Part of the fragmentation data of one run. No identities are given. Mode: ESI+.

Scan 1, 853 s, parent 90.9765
88.0232:50 79.0181:100 77.0135:5

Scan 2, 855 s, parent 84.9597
85.0590:100 85.0286:10 84.9598:73

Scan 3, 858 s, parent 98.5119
97.0077:12 96.0094:9 90.9478:9 87.0041:100 82.0291:6

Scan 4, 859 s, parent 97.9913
93.0439:17 91.9803:16 90.9479:31 87.0040:100

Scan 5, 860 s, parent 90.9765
88.0232:46 79.0181:100 77.0129:7

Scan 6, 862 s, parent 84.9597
84.9598:100 77.3053:2

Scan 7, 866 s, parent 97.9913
97.9920:21 87.0040:100 79.9481:19

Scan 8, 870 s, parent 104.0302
90.0196:66 86.0602:6 81.0145:100

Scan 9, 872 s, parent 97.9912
87.0304:14 87.0042:100

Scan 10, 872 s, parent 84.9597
85.0590:100 85.0285:12 84.9598:59

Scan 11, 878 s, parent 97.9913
96.0089:16 87.0040:100

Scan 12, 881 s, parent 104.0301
99.0248:4 90.0196:64 81.0145:100 78.9683:3

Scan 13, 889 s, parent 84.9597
85.0589:100 85.0285:10 84.9598:52 84.9114:2

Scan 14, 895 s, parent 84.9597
85.1351:2 85.0590:100 85.0286:10 84.9598:62

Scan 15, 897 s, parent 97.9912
87.0042:100 81.0703:25

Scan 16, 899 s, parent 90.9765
88.0233:57 79.0180:100 77.0133:5

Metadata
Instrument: Q Exactive
Run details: method: C18 reverse phase, Q Exactive, positive ESI; run type: pooled QC
Study: Lab ETNP 2017 and 2018
